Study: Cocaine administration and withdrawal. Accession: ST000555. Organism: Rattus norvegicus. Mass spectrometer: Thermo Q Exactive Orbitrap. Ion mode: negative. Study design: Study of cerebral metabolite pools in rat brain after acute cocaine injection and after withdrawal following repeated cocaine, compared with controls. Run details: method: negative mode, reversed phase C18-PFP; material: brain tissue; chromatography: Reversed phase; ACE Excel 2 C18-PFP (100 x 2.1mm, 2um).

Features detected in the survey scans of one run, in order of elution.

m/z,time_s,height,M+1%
257.1,102,2.0e4,-
495.9,102,1.5e4,42
281.1,102,1.2e4,-
256.3,102,1.1e4,-
125.0,102,1.1e4,-
539.0,102,7.8e3,-
447.2,102,7.1e3,-
258.2,103,2.4e4,-
854.2,103,2.1e4,51
410.1,103,4.4e4,19
400.2,103,2.6e4,32
288.1,103,1.9e4,13
221.2,103,6.8e3,-
362.2,104,2.8e4,17
469.3,104,8.0e3,42
549.2,104,7.6e3,43
383.2,104,2.6e4,34
719.4,104,1.6e4,52
279.1,105,5.0e4,25
208.0,105,3.9e4,-
535.1,105,8.6e3,34
187.1,105,6.3e3,-
426.2,106,4.3e4,23
313.1,106,3.7e4,-
257.1,106,1.8e4,-
252.2,106,1.5e4,-
542.0,106,1.3e4,34
560.0,106,1.2e4,-
545.1,106,9.7e3,36
782.3,106,8.9e3,-
739.1,106,7.0e3,-
661.8,107,4.6e4,24
977.0,107,2.5e4,56
738.7,107,1.9e4,41
684.2,107,1.5e4,28
467.2,107,7.3e3,-
900.0,107,4.9e4,55
190.0,107,3.5e4,13
607.2,107,3.2e4,36
130.1,107,2.4e4,-
977.9,107,1.4e4,67
390.1,107,1.3e4,22
593.3,107,9.8e3,34
458.2,107,9.2e3,38
609.2,107,1.7e4,35
258.2,107,1.5e4,-
522.2,107,1.1e4,-
705.1,107,7.0e3,-
922.2,107,6.7e3,82
976.4,107,6.4e3,-
395.1,108,3.4e4,16
661.1,108,1.3e4,-
243.1,109,4.1e4,15
153.1,109,1.3e4,-
187.1,109,1.1e4,-
419.2,109,8.6e3,-
637.0,109,7.5e3,-
443.2,110,1.3e4,-
240.0,110,1.0e4,-
444.3,110,6.6e3,34
436.2,110,3.4e4,20
341.0,110,1.7e4,24
593.0,110,1.0e4,-
759.1,111,4.0e4,37
270.1,111,1.5e4,-
352.1,111,2.1e4,24
309.0,111,8.2e3,-
286.1,111,6.8e3,-
272.0,112,2.3e4,23
241.1,113,2.3e4,21
125.0,113,1.5e4,-
356.0,113,1.5e4,-
656.4,113,8.1e3,-
526.3,113,3.4e4,36
414.2,113,3.3e4,37
499.2,113,2.9e4,24
775.1,113,2.9e4,16
332.2,113,1.3e4,33
239.1,113,1.1e4,-
296.2,113,1.1e4,-
349.3,113,9.0e3,-
529.3,113,7.7e3,-
387.3,113,7.5e3,-
345.1,113,3.2e4,-
540.5,113,2.7e4,53
385.2,113,2.3e4,40
215.2,113,2.3e4,-
331.2,113,2.2e4,-
231.2,113,1.7e4,25
716.3,113,1.3e4,36
367.2,113,1.3e4,-
344.2,113,1.2e4,-
154.0,113,1.2e4,-
551.2,113,1.2e4,33
358.2,113,1.1e4,-
220.2,113,1.1e4,21
542.5,113,8.4e3,47
753.1,113,7.3e3,-
491.1,113,7.1e3,-
737.4,113,6.5e3,62
580.3,113,6.3e3,-
724.3,113,6.2e3,-
539.4,113,6.2e3,-
249.1,114,3.8e4,18
218.1,114,3.1e4,20
245.1,114,2.3e4,28
187.1,114,1.8e4,-
596.4,114,1.3e4,53
315.2,114,9.1e3,-
318.1,114,7.4e3,-
714.4,114,6.7e3,-
991.1,114,6.1e3,69
240.1,114,1.2e4,-
413.2,114,1.0e4,-
360.2,114,9.2e3,-
234.2,114,8.3e3,-
523.2,114,7.2e3,-
359.2,114,6.3e3,-
377.3,114,6.2e3,-
691.3,115,9.5e3,-
210.0,115,9.5e3,-
524.2,115,9.2e3,-
902.0,115,9.0e3,49
732.2,115,7.4e3,-
736.1,115,7.1e3,-
308.2,115,6.9e3,-
476.2,115,6.6e3,-
192.1,115,6.0e3,-
683.1,115,3.6e4,57
516.3,115,3.3e4,45
556.1,115,1.5e4,45
147.1,115,1.4e4,18
351.3,115,1.3e4,-
259.2,115,1.2e4,-
314.2,115,8.0e3,-
909.1,115,7.1e3,-
497.2,115,6.8e3,-
213.2,115,6.5e3,-
869.2,115,6.0e3,-
603.2,115,6.0e3,-
368.2,116,4.7e4,-
293.1,116,1.5e4,-
335.2,116,1.2e4,-
322.2,116,1.2e4,-
518.3,116,1.1e4,-
438.2,116,1.0e4,41
375.2,116,9.6e3,-
721.3,116,9.0e3,74
417.2,116,8.4e3,-
328.4,116,8.3e3,-
536.2,116,8.1e3,-
563.3,116,7.9e3,-
532.3,116,7.3e3,-
743.2,116,7.0e3,-
675.1,116,6.7e3,43
803.5,117,2.2e4,28
258.2,117,1.8e4,-
434.1,117,3.6e4,20
459.2,117,1.1e4,-
178.1,118,2.8e4,-
862.2,118,1.5e4,76
489.2,118,3.0e4,32
644.0,118,1.3e4,-
555.1,118,1.3e4,-
350.1,118,9.8e3,-
653.5,118,9.4e3,-
278.2,118,6.6e3,-
823.1,118,2.2e4,34
541.3,118,1.4e4,-
306.1,118,1.3e4,25
745.1,118,1.2e4,20
300.2,118,9.7e3,-
534.1,118,9.3e3,51
361.1,118,8.4e3,-
834.4,118,7.6e3,-
842.2,118,6.2e3,62
717.1,119,1.6e4,-
283.2,119,1.1e4,-
186.1,119,6.1e3,-
727.4,119,6.1e3,-
194.1,119,2.5e4,12
716.3,119,1.7e4,-
477.3,119,1.0e4,40
775.2,119,9.3e3,-
932.0,119,6.3e3,66
680.3,120,2.6e4,47
251.2,120,2.2e4,12
725.2,120,8.1e3,49
592.2,120,2.3e4,31
705.6,120,1.4e4,-
402.1,120,1.2e4,32
590.3,121,2.3e4,51
961.5,121,9.6e3,27
475.1,121,7.8e3,-
344.5,121,6.4e3,-
698.2,121,6.2e3,-
762.3,121,6.1e3,-
313.1,121,3.3e4,30
175.0,121,1.2e4,-
178.0,121,1.1e4,-
